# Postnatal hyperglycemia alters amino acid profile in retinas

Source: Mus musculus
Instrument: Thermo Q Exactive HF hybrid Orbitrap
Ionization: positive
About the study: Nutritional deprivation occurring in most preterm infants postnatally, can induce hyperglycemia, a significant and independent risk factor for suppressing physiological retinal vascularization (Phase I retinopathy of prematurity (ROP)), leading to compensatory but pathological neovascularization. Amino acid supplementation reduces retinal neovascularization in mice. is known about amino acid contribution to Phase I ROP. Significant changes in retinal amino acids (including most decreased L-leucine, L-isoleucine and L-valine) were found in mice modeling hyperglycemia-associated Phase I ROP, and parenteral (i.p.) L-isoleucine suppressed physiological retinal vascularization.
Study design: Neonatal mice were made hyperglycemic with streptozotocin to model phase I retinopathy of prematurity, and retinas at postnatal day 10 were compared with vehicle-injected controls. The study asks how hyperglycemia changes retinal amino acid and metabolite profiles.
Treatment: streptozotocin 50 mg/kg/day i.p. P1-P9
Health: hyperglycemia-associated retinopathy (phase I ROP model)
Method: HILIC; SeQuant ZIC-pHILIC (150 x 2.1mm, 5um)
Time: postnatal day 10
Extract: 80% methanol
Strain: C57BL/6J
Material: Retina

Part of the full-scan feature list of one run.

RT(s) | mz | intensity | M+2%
468 | 106.0867 | 1.7e5 | -
468 | 139.0890 | 1.4e5 | -
468 | 628.3217 | 9.6e4 | -
468 | 479.1496 | 9.1e4 | -
468 | 315.1489 | 5.7e4 | -
468 | 472.2407 | 4.8e4 | -
468 | 92.0947 | 4.2e4 | -
469 | 132.0742 | 3.4e5 | -
469 | 88.0611 | 1.5e5 | -
469 | 292.0669 | 1.1e5 | -
469 | 276.1075 | 7.9e4 | -
469 | 390.1502 | 5.7e4 | -
469 | 353.4293 | 5.3e4 | -
470 | 575.1253 | 2.8e5 | -
470 | 132.0753 | 1.8e5 | -
470 | 117.7322 | 1.6e5 | -
470 | 69.0706 | 9.7e4 | -
470 | 91.1075 | 8.1e4 | -
470 | 581.1325 | 7.7e4 | -
470 | 117.7347 | 6.9e4 | -
470 | 226.1939 | 6.4e4 | -
470 | 178.1071 | 6.2e4 | -
470 | 236.1125 | 5.7e4 | -
470 | 213.0941 | 5.7e4 | -
470 | 141.1231 | 4.9e4 | -
471 | 132.1290 | 4.1e5 | -
471 | 138.1156 | 3.3e5 | -
471 | 502.1574 | 2.7e5 | -
471 | 320.1813 | 2.5e5 | -
471 | 172.0603 | 2.4e5 | -
471 | 313.0515 | 2.2e5 | -
471 | 118.4419 | 1.6e5 | -
471 | 140.0680 | 1.4e5 | -
471 | 301.1705 | 7.6e4 | -
471 | 427.1084 | 7.5e4 | -
471 | 112.0873 | 6.5e4 | -
471 | 268.1401 | 5.5e4 | -
471 | 78.2672 | 3.4e4 | -
473 | 257.1468 | 3.4e5 | -
473 | 211.0685 | 2.5e5 | -
